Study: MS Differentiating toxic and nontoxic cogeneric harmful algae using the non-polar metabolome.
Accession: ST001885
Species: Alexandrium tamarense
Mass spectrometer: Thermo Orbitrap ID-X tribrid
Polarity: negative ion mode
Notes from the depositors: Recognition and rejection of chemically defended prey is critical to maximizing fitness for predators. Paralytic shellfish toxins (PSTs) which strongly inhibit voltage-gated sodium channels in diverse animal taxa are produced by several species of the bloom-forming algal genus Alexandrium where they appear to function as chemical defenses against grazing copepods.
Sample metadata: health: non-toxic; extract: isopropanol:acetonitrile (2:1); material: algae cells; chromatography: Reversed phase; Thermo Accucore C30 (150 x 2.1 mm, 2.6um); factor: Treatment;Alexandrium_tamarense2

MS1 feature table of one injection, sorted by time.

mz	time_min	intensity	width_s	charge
1001.697	6.76	5.4e5	3	1
856.689	6.76	2.8e5	4	1
1409.894	6.76	5.8e5	4	1
901.549	6.76	5.5e5	3	1
720.371	6.76	2.9e5	3	1
1119.779	6.76	1.4e5	4	1
1245.826	6.76	1.4e5	3	1
551.034	6.76	1.2e5	25	-
887.699	6.77	5.1e5	4	1
861.683	6.77	3.9e5	4	1
1071.820	6.77	1.1e5	4	1
1102.762	6.78	1.2e5	6	-
593.082	6.78	1.2e5	2	-
1309.863	6.79	2.9e5	4	1
1543.386	6.79	2.3e5	3	1
1055.697	6.79	1.1e5	5	1
1281.831	6.80	3.8e5	4	1
1033.724	6.80	2.3e5	4	1
905.640	6.80	2.1e5	4	1
803.606	6.80	1.1e5	7	1
939.715	6.80	1.1e5	5	1
944.742	6.81	1.9e5	3	1
481.013	6.81	1.0e5	24	-
1193.750	6.82	6.2e5	4	1
955.740	6.82	1.6e5	3	-
965.730	6.82	1.4e5	4	1
1059.820	6.82	1.1e5	3	1
959.740	6.82	1.0e5	4	-
855.709	6.83	1.9e5	3	1
1093.719	6.83	1.5e5	3	1
1133.752	6.83	1.2e5	4	-
827.677	6.84	5.8e5	3	1
293.176	6.84	3.8e5	40	1
977.709	6.84	3.1e5	6	1
1005.756	6.84	2.6e5	4	1
1266.067	6.84	1.7e5	2	1
1001.710	6.84	1.6e5	6	1
701.549	6.84	1.5e5	3	1
991.746	6.84	1.5e5	3	-
641.536	6.84	1.4e5	2	-
173.435	6.84	1.4e5	14	-
947.720	6.84	1.3e5	4	1
921.704	6.84	1.2e5	3	1
481.463	6.84	1.2e5	10	-
997.736	6.84	1.2e5	11	1
1293.070	6.84	1.1e5	2	-
236.106	6.84	1.1e5	5	-
738.625	6.84	1.1e5	4	-
1056.772	6.84	1.0e5	3	-
717.713	6.85	2.1e5	3	1
495.479	6.85	1.2e5	12	-
711.559	6.85	1.2e5	3	-
957.683	6.85	1.0e5	7	1
523.511	6.85	1.0e5	23	1
1183.768	6.86	4.9e5	3	1
231.932	6.86	2.7e5	9	-
1196.842	6.86	1.9e5	4	1
1057.713	6.86	1.6e5	4	1
509.495	6.86	1.4e5	9	1
747.724	6.86	1.4e5	7	1
805.657	6.86	1.2e5	2	-
779.641	6.86	1.0e5	2	-
1027.725	6.87	5.6e5	7	1
607.578	6.87	3.8e5	4	1
1617.405	6.87	2.9e5	3	1
1335.878	6.87	2.5e5	4	1
1177.794	6.87	1.9e5	4	1
914.731	6.87	1.3e5	5	1
1171.732	6.88	4.8e5	4	1
879.709	6.88	4.3e5	6	-
926.723	6.88	2.8e5	4	-
927.726	6.88	2.6e5	4	-
917.652	6.88	1.1e5	3	-
1127.777	6.89	4.7e5	3	1
1222.857	6.89	4.7e5	4	1
1071.701	6.89	1.8e5	3	1
1053.740	6.89	1.4e5	7	-
1077.762	6.90	3.1e5	5	1
805.693	6.90	2.6e5	4	1
905.725	6.90	2.3e5	5	1
1029.730	6.90	2.3e5	7	1
1210.858	6.91	3.2e5	3	1
1052.791	6.91	1.3e5	8	1
952.738	6.91	1.1e5	5	-
880.712	6.92	2.8e5	6	1
170.833	6.92	1.7e5	7	-
1205.824	6.92	1.3e5	3	1
859.751	6.93	1.9e5	4	1
723.578	6.93	1.4e5	3	-
168.836	6.93	1.0e5	8	-
728.641	6.93	1.0e5	3	-
351.008	6.93	9.7e4	25	-
1236.873	6.94	5.1e5	3	1
1031.745	6.94	2.8e5	3	1
1073.836	6.94	2.7e5	4	1
1692.424	6.94	2.0e5	3	1
159.975	6.94	1.3e5	4	-
959.699	6.94	1.2e5	6	1
1691.424	6.94	1.2e5	3	-
1409.894	6.94	1.1e5	3	1
